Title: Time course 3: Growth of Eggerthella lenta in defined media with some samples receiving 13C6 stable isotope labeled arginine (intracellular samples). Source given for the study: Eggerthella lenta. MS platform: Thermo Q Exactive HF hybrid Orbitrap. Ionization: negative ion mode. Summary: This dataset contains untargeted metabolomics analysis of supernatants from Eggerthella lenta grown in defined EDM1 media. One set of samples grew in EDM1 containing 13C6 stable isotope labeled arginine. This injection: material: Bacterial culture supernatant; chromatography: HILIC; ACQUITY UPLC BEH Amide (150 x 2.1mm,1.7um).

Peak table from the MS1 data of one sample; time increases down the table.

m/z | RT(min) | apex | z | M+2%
296.8923 | 2.52 | 1.1e4 | - | -
331.9330 | 2.52 | 1.0e4 | - | -
232.8535 | 2.52 | 9.6e3 | - | -
235.9086 | 2.52 | 9.1e3 | - | -
61.9792 | 2.53 | 3.6e4 | - | -
112.9632 | 2.53 | 2.6e4 | - | -
100.9153 | 2.53 | 2.2e4 | - | -
241.7936 | 2.53 | 1.1e4 | - | -
326.9035 | 2.53 | 8.7e3 | - | -
142.9442 | 2.53 | 7.5e3 | - | -
175.9303 | 2.53 | 6.9e3 | - | -
253.0932 | 2.54 | 2.1e4 | - | -
116.9513 | 2.57 | 2.0e4 | - | -
190.9776 | 2.57 | 1.4e4 | - | -
277.8770 | 2.57 | 1.2e4 | - | -
212.1323 | 2.58 | 2.4e4 | - | -
231.8703 | 2.58 | 1.6e4 | - | -
150.9163 | 2.58 | 1.1e4 | - | -
186.1137 | 2.58 | 1.0e4 | - | -
210.0596 | 2.58 | 1.0e4 | - | -
134.0139 | 2.58 | 9.3e3 | - | -
168.0303 | 2.58 | 8.9e3 | - | -
183.8981 | 2.58 | 8.7e3 | - | -
156.8658 | 2.59 | 1.0e4 | - | -
146.9414 | 2.59 | 9.4e3 | - | -
130.0591 | 2.59 | 9.4e3 | - | -
112.9878 | 2.61 | 2.7e4 | - | -
168.9895 | 2.61 | 8.6e3 | - | -
161.0569 | 2.61 | 6.9e3 | - | -
231.9950 | 2.62 | 1.3e4 | - | -
193.8157 | 2.62 | 1.2e4 | - | -
101.9520 | 2.62 | 1.1e4 | - | -
146.9712 | 2.62 | 1.0e4 | - | -
356.8299 | 2.62 | 1.0e4 | - | -
136.0404 | 2.62 | 8.6e3 | - | -
277.9065 | 2.62 | 8.4e3 | - | -
140.9861 | 2.63 | 5.3e4 | - | -
91.0196 | 2.63 | 4.9e4 | - | -
131.0350 | 2.63 | 4.5e4 | - | -
91.0071 | 2.63 | 2.3e4 | - | -
144.9304 | 2.63 | 1.2e4 | - | -
106.0096 | 2.63 | 1.1e4 | - | -
205.9234 | 2.63 | 9.3e3 | - | -
134.0141 | 2.64 | 2.5e4 | - | -
215.8809 | 2.64 | 1.5e4 | - | -
213.0735 | 2.64 | 8.8e3 | - | -
120.9077 | 2.65 | 1.1e4 | - | -
351.8681 | 2.65 | 8.9e3 | - | -
116.9525 | 2.67 | 1.7e4 | - | -
116.9057 | 2.67 | 1.7e4 | - | -
115.9159 | 2.67 | 1.7e4 | - | -
288.9132 | 2.67 | 1.4e4 | - | -
385.8738 | 2.67 | 1.3e4 | - | -
156.0303 | 2.67 | 1.0e4 | - | -
172.8425 | 2.67 | 9.4e3 | - | -
193.0700 | 2.67 | 9.2e3 | - | -
498.7847 | 2.67 | 9.2e3 | - | -
176.0387 | 2.67 | 9.1e3 | - | -
234.8562 | 2.67 | 8.8e3 | - | -
173.9683 | 2.67 | 8.4e3 | - | -
90.9883 | 2.68 | 4.9e4 | - | -
115.8988 | 2.68 | 3.5e4 | - | -
112.9639 | 2.68 | 2.8e4 | - | -
132.0156 | 2.68 | 2.7e4 | - | -
113.0086 | 2.68 | 2.6e4 | - | -
144.8918 | 2.68 | 2.0e4 | - | -
303.8233 | 2.68 | 1.5e4 | - | -
313.8375 | 2.68 | 7.5e3 | - | -
142.9250 | 2.69 | 2.4e4 | - | -
299.8294 | 2.71 | 3.6e4 | - | -
257.8870 | 2.71 | 1.4e4 | - | -
121.0043 | 2.71 | 1.1e4 | - | -
195.0115 | 2.71 | 1.0e4 | - | -
340.8365 | 2.71 | 9.7e3 | - | -
235.9336 | 2.71 | 8.1e3 | - | -
133.0121 | 2.72 | 7.1e4 | - | -
165.0013 | 2.72 | 1.3e4 | - | -
114.9899 | 2.73 | 1.1e4 | - | -
246.0087 | 2.73 | 8.9e3 | - | -
61.0102 | 2.74 | 4.6e4 | - | -
238.9128 | 2.74 | 3.1e4 | - | -
301.8263 | 2.74 | 3.1e4 | - | -
247.0052 | 2.74 | 1.7e4 | - | -
231.9957 | 2.74 | 1.3e4 | - | -
214.0811 | 2.74 | 1.2e4 | - | -
150.0264 | 2.74 | 1.1e4 | - | -
252.9807 | 2.74 | 7.7e3 | - | -
263.8525 | 2.75 | 5.6e4 | - | -
161.9356 | 2.75 | 4.7e4 | - | -
203.9461 | 2.75 | 2.9e4 | - | -
158.9411 | 2.75 | 1.9e4 | - | -
191.0006 | 2.75 | 1.8e4 | - | -
151.0227 | 2.75 | 1.8e4 | - | -
178.0184 | 2.75 | 1.7e4 | - | -
300.8298 | 2.75 | 1.3e4 | - | -
175.9303 | 2.75 | 1.3e4 | - | -
150.0233 | 2.75 | 1.0e4 | - | -
173.9307 | 2.75 | 9.1e3 | - | -
389.7989 | 2.75 | 9.0e3 | - | -
203.0214 | 2.77 | 2.1e4 | - | -
159.0086 | 2.77 | 1.7e4 | - | -
221.9097 | 2.77 | 1.3e4 | - | -
117.0218 | 2.77 | 9.8e3 | - | -
184.8685 | 2.77 | 9.6e3 | - | -
177.8450 | 2.77 | 9.1e3 | - | -
100.9150 | 2.78 | 1.8e4 | - | -
323.8645 | 2.78 | 1.2e4 | - | -
186.1137 | 2.78 | 1.1e4 | - | -
120.9077 | 2.78 | 7.4e3 | - | -
204.0177 | 2.79 | 7.0e4 | - | -
143.9328 | 2.79 | 3.6e4 | - | -
196.0079 | 2.79 | 1.7e4 | - | -
142.9363 | 2.79 | 1.6e4 | - | -
291.2002 | 2.79 | 1.1e4 | - | -
249.0214 | 2.79 | 1.0e4 | - | -
245.9026 | 2.79 | 1.0e4 | - | -
141.9286 | 2.79 | 9.5e3 | - | -
281.9502 | 2.79 | 9.3e3 | - | -
128.0091 | 2.79 | 8.5e3 | - | -
183.8980 | 2.79 | 8.1e3 | - | -
164.9840 | 2.79 | 8.1e3 | - | -
84.0092 | 2.80 | 2.8e4 | - | -
179.9096 | 2.80 | 1.9e4 | - | -
161.0071 | 2.80 | 1.3e4 | - | -
106.0165 | 2.80 | 1.2e4 | - | -
177.0192 | 2.80 | 1.0e4 | - | -
223.8489 | 2.80 | 1.0e4 | - | -
146.0248 | 2.80 | 8.6e3 | - | -
219.0100 | 2.80 | 8.1e3 | - | -
204.9425 | 2.81 | 5.3e4 | - | -
61.9972 | 2.81 | 4.1e4 | - | -
113.0073 | 2.81 | 2.8e4 | - | -
137.9912 | 2.81 | 1.1e4 | - | -
217.9331 | 2.81 | 1.0e4 | - | -
354.0316 | 2.81 | 9.9e3 | - | -
82.9720 | 2.81 | 8.4e3 | - | -
116.9234 | 2.81 | 8.2e3 | - | -
151.0197 | 2.83 | 9.7e3 | - | -
135.9025 | 2.83 | 9.2e3 | - | -
170.8842 | 2.83 | 8.7e3 | - | -
107.0129 | 2.84 | 2.6e4 | - | -
212.0162 | 2.84 | 1.7e4 | - | -
207.0097 | 2.84 | 7.4e3 | - | -
88.0089 | 2.85 | 5.1e4 | - | -
132.0158 | 2.85 | 4.6e4 | - | -
202.9982 | 2.85 | 2.4e4 | - | -
290.8719 | 2.85 | 1.2e4 | - | -
221.8521 | 2.85 | 1.2e4 | - | -
96.9697 | 2.85 | 1.2e4 | - | -
103.0246 | 2.85 | 1.1e4 | - | -
143.0351 | 2.85 | 1.1e4 | - | -
74.0248 | 2.85 | 1.0e4 | - | -
298.8330 | 2.85 | 9.7e3 | - | -
248.0248 | 2.85 | 8.7e3 | - | -
309.0467 | 2.85 | 8.7e3 | - | -
146.9414 | 2.85 | 7.8e3 | - | -
174.8396 | 2.85 | 7.3e3 | - | -
143.0543 | 2.85 | 7.1e3 | - | -
134.0143 | 2.87 | 5.7e4 | - | -
61.9791 | 2.87 | 4.1e4 | - | -
115.8972 | 2.87 | 3.7e4 | - | -
138.9876 | 2.87 | 3.1e4 | - | -
112.9631 | 2.87 | 2.8e4 | - | -
179.0147 | 2.87 | 2.0e4 | - | -
201.9833 | 2.87 | 1.7e4 | - | -
60.0138 | 2.87 | 1.1e4 | - | -
83.0252 | 2.87 | 1.0e4 | - | -
158.0122 | 2.88 | 1.3e4 | - | -
160.9389 | 2.88 | 1.1e4 | - | -
112.0404 | 2.88 | 8.8e3 | - | -
131.0136 | 2.88 | 8.5e3 | - | -
370.8534 | 2.88 | 7.3e3 | - | -
115.9446 | 2.89 | 3.3e4 | - | -
144.9557 | 2.89 | 1.6e4 | - | -
237.9164 | 2.89 | 1.0e4 | - | -
162.9345 | 2.89 | 1.0e4 | - | -
119.0251 | 2.89 | 9.2e3 | - | -
172.8426 | 2.89 | 8.9e3 | - | -
245.9132 | 2.90 | 9.5e3 | - | -
162.9138 | 2.90 | 8.7e3 | - | -
196.9220 | 2.90 | 8.6e3 | - | -
187.9346 | 2.90 | 7.3e3 | - | -
205.9425 | 2.91 | 1.1e4 | - | -
277.1845 | 2.91 | 1.1e4 | - | -
91.0199 | 2.93 | 4.1e4 | - | -
171.9278 | 2.93 | 1.2e4 | - | -
277.8769 | 2.93 | 1.1e4 | - | -
100.9526 | 2.94 | 1.7e4 | - | -
115.9156 | 2.94 | 1.6e4 | - | -
262.8563 | 2.94 | 1.4e4 | - | -
231.8711 | 2.94 | 1.1e4 | - | -
183.8982 | 2.94 | 1.1e4 | - | -
174.9642 | 2.94 | 1.1e4 | - | -
137.9912 | 2.94 | 1.0e4 | - | -
193.8156 | 2.94 | 1.0e4 | - | -
168.0303 | 2.94 | 9.7e3 | - | -
62.9853 | 2.94 | 9.5e3 | - | -
117.0751 | 2.94 | 9.5e3 | - | -
128.0618 | 2.94 | 8.1e3 | - | -
180.9192 | 2.94 | 7.1e3 | - | -
264.8530 | 2.95 | 1.8e4 | - | -
379.8658 | 2.95 | 1.3e4 | - | -
165.0751 | 2.95 | 1.2e4 | - | -
227.8946 | 2.95 | 1.1e4 | - | -
351.8681 | 2.95 | 1.0e4 | - | -
140.9861 | 2.97 | 5.2e4 | - | -
152.0008 | 2.97 | 1.6e4 | - | -
251.0594 | 2.97 | 1.0e4 | - | -
213.0735 | 2.97 | 9.4e3 | - | -
184.9932 | 2.97 | 8.9e3 | - | -
246.8476 | 2.97 | 7.3e3 | - | -
190.8883 | 2.97 | 7.2e3 | - | -
180.9731 | 2.98 | 1.1e4 | - | -
355.8210 | 2.98 | 9.9e3 | - | -
184.9153 | 2.98 | 9.0e3 | - | -
117.0219 | 2.98 | 8.0e3 | - | -
116.0124 | 2.98 | 7.7e3 | - | -
210.0596 | 3.03 | 8.7e3 | - | -
191.9284 | 3.04 | 1.2e4 | - | -
147.9270 | 3.04 | 7.8e3 | - | -
341.8377 | 3.05 | 1.3e4 | - | -
112.9806 | 3.05 | 1.1e4 | - | -
249.8489 | 3.05 | 1.0e4 | - | -
372.8086 | 3.05 | 1.0e4 | - | -
121.0043 | 3.05 | 1.0e4 | - | -
231.9949 | 3.05 | 9.9e3 | - | -
100.9351 | 3.06 | 1.9e4 | - | -
300.9199 | 3.06 | 1.1e4 | - | -
245.9026 | 3.06 | 9.6e3 | - | -
112.9638 | 3.08 | 2.9e4 | - | -
100.9150 | 3.08 | 1.8e4 | - | -
319.8890 | 3.08 | 1.1e4 | - | -
105.9695 | 3.08 | 1.1e4 | - | -
128.8781 | 3.08 | 1.0e4 | - | -
175.9813 | 3.08 | 9.2e3 | - | -
146.9415 | 3.08 | 8.2e3 | - | -
318.8302 | 3.08 | 7.1e3 | - | -
144.8915 | 3.09 | 1.8e4 | - | -
252.9808 | 3.09 | 1.1e4 | - | -
115.0150 | 3.09 | 8.7e3 | - | -
339.2003 | 3.09 | 8.2e3 | - | -
178.9035 | 3.09 | 7.6e3 | - | -
239.8520 | 3.09 | 7.4e3 | - | -
91.0004 | 3.10 | 1.7e4 | - | -
212.1292 | 3.10 | 1.5e4 | - | -
179.9028 | 3.10 | 6.9e3 | - | -
389.7987 | 3.12 | 7.6e3 | - | -
140.9861 | 3.13 | 5.4e4 | - | -
340.8369 | 3.13 | 1.0e4 | - | -
277.8771 | 3.13 | 9.9e3 | - | -
165.0012 | 3.14 | 1.4e4 | - | -
248.8873 | 3.14 | 9.3e3 | - | -
193.8540 | 3.14 | 7.8e3 | - | -
235.8595 | 3.14 | 7.6e3 | - | -
162.9310 | 3.15 | 2.4e4 | - | -
186.1136 | 3.15 | 7.9e3 | - | -
104.9539 | 3.16 | 8.1e3 | - | -
313.8377 | 3.19 | 1.4e4 | - | -
341.8373 | 3.19 | 1.1e4 | - | -
161.0568 | 3.19 | 8.9e3 | - | -
82.9542 | 3.19 | 8.8e3 | - | -
108.0456 | 3.19 | 7.8e3 | - | -
157.9314 | 3.20 | 8.7e3 | - | -
355.8208 | 3.20 | 7.7e3 | - | -
140.9861 | 3.22 | 5.2e4 | - | -
115.9435 | 3.22 | 3.6e4 | - | -
112.9879 | 3.22 | 3.5e4 | - | -
144.9554 | 3.22 | 1.9e4 | - | -
161.8848 | 3.22 | 1.2e4 | - | -
331.9328 | 3.22 | 1.0e4 | - | -
102.9379 | 3.22 | 1.0e4 | - | -
213.0732 | 3.22 | 9.6e3 | - | -
94.9251 | 3.22 | 9.5e3 | - | -
235.9941 | 3.22 | 8.2e3 | - | -
122.9756 | 3.22 | 7.6e3 | - | -
281.9501 | 3.22 | 7.1e3 | - | -
98.9491 | 3.23 | 4.6e4 | - | -
212.1304 | 3.23 | 2.1e4 | - | -
273.8834 | 3.23 | 1.2e4 | - | -
118.9328 | 3.23 | 1.1e4 | - | -
115.0037 | 3.23 | 8.4e3 | - | -
323.9009 | 3.23 | 7.1e3 | - | -
140.9861 | 3.25 | 4.7e4 | - | -
116.9054 | 3.25 | 1.7e4 | - | -
100.9534 | 3.25 | 1.4e4 | - | -
231.8657 | 3.25 | 1.1e4 | - | -
296.8921 | 3.25 | 9.9e3 | - | -
187.9290 | 3.25 | 9.7e3 | - | -
127.8703 | 3.25 | 9.5e3 | - | -
246.8954 | 3.25 | 7.5e3 | - | -
234.8505 | 3.25 | 7.3e3 | - | -
90.9877 | 3.26 | 5.2e4 | - | -
112.9634 | 3.26 | 2.9e4 | - | -
92.9290 | 3.26 | 1.9e4 | - | -
144.8914 | 3.26 | 1.9e4 | - | -
277.9065 | 3.26 | 1.2e4 | - | -
290.8540 | 3.26 | 1.1e4 | - | -
227.8946 | 3.26 | 1.1e4 | - | -
82.9720 | 3.26 | 9.0e3 | - | -
158.0459 | 3.26 | 8.3e3 | - | -
121.0044 | 3.28 | 1.1e4 | - | -
189.9212 | 3.28 | 1.1e4 | - | -
114.9899 | 3.28 | 1.0e4 | - | -
249.8922 | 3.28 | 9.4e3 | - | -
215.0100 | 3.28 | 9.0e3 | - | -
91.0205 | 3.29 | 4.2e4 | - | -
106.9865 | 3.29 | 7.9e3 | - | -
196.9220 | 3.30 | 8.6e3 | - | -
249.9221 | 3.32 | 2.6e4 | - | -
144.9566 | 3.32 | 1.7e4 | - | -
356.1718 | 3.32 | 1.1e4 | - | -
207.0512 | 3.32 | 1.1e4 | - | -
173.8288 | 3.32 | 1.1e4 | - | -
176.0388 | 3.32 | 1.0e4 | - | -
156.8658 | 3.32 | 9.5e3 | - | -
318.8304 | 3.32 | 8.8e3 | - | -
205.9234 | 3.32 | 8.7e3 | - | -
193.8157 | 3.32 | 8.5e3 | - | -
355.8208 | 3.32 | 7.7e3 | - | -
229.9730 | 3.33 | 1.2e4 | - | -
74.0248 | 3.33 | 1.1e4 | - | -
331.9328 | 3.33 | 1.0e4 | - | -
112.0517 | 3.33 | 9.1e3 | - | -
235.8599 | 3.33 | 7.1e3 | - | -
309.0466 | 3.33 | 7.1e3 | - | -
242.8877 | 3.34 | 1.2e4 | - | -
251.0596 | 3.34 | 1.1e4 | - | -
231.9947 | 3.34 | 1.1e4 | - | -
168.9896 | 3.34 | 1.0e4 | - | -
379.8657 | 3.34 | 9.9e3 | - | -
135.9451 | 3.34 | 7.8e3 | - | -
181.0719 | 3.35 | 4.3e4 | - | -
112.9879 | 3.35 | 3.1e4 | - | -
91.0001 | 3.35 | 1.9e4 | - | -
183.8981 | 3.35 | 1.4e4 | - | -
385.8738 | 3.35 | 1.2e4 | - | -
116.9305 | 3.35 | 1.2e4 | - | -
117.0557 | 3.35 | 1.1e4 | - | -
277.8770 | 3.35 | 1.0e4 | - | -
127.0149 | 3.35 | 8.6e3 | - | -
128.0088 | 3.35 | 8.4e3 | - | -
143.0351 | 3.35 | 8.2e3 | - | -
257.8112 | 3.35 | 8.1e3 | - | -
372.8085 | 3.37 | 9.1e3 | - | -
420.8693 | 3.37 | 7.1e3 | - | -
291.2002 | 3.38 | 1.2e4 | - | -
119.0251 | 3.38 | 1.0e4 | - | -
281.9502 | 3.38 | 1.0e4 | - | -
235.9086 | 3.38 | 9.7e3 | - | -
135.9025 | 3.38 | 9.7e3 | - | -
204.9055 | 3.38 | 7.5e3 | - | -
92.9290 | 3.39 | 1.2e4 | - | -
190.8588 | 3.39 | 1.2e4 | - | -
190.9769 | 3.39 | 1.0e4 | - | -
166.8947 | 3.39 | 8.8e3 | - | -
84.9908 | 3.39 | 7.2e3 | - | -
190.8885 | 3.40 | 9.2e3 | - | -
173.0820 | 3.40 | 7.9e3 | - | -
104.9539 | 3.41 | 7.8e3 | - | -
127.8703 | 3.41 | 7.5e3 | - | -
339.2003 | 3.41 | 7.0e3 | - | -
115.8989 | 3.43 | 2.9e4 | - | -
100.0404 | 3.43 | 1.1e4 | - | -
117.0426 | 3.43 | 1.0e4 | - | -
143.0544 | 3.43 | 9.0e3 | - | -
113.0076 | 3.44 | 2.9e4 | - | -
147.9269 | 3.44 | 2.1e4 | - | -
100.9152 | 3.44 | 1.6e4 | - | -
118.0047 | 3.44 | 1.3e4 | - | -
157.9313 | 3.44 | 1.3e4 | - | -
161.9030 | 3.44 | 1.2e4 | - | -
177.9131 | 3.44 | 1.1e4 | - | -
96.9697 | 3.44 | 1.1e4 | - | -
128.0620 | 3.44 | 1.0e4 | - | -
106.0094 | 3.44 | 1.0e4 | - | -
93.0458 | 3.44 | 1.0e4 | - | -
142.9256 | 3.44 | 9.1e3 | - | -
173.9218 | 3.44 | 8.7e3 | - | -
385.8474 | 3.44 | 8.4e3 | - | -
116.0585 | 3.44 | 8.3e3 | - | -
241.8490 | 3.44 | 8.2e3 | - | -
146.9322 | 3.44 | 7.9e3 | - | -
235.9933 | 3.44 | 7.7e3 | - | -
159.0663 | 3.45 | 8.9e3 | - | -
92.9291 | 3.46 | 1.7e4 | - | -
112.0404 | 3.46 | 1.0e4 | - | -
255.9274 | 3.48 | 1.3e4 | - | -
119.0170 | 3.48 | 1.1e4 | - | -
137.8919 | 3.48 | 1.0e4 | - | -
92.0255 | 3.48 | 9.8e3 | - | -
122.9756 | 3.48 | 8.7e3 | - | -
234.8507 | 3.48 | 8.6e3 | - | -
341.8374 | 3.48 | 7.7e3 | - | -
100.9461 | 3.49 | 1.6e4 | - | -
212.0635 | 3.49 | 1.4e4 | - | -
379.8657 | 3.49 | 8.9e3 | - | -
135.0106 | 3.50 | 5.9e4 | - | -
156.0303 | 3.51 | 9.6e3 | - | -
108.0456 | 3.51 | 8.7e3 | - | -
173.0820 | 3.51 | 7.4e3 | - | -
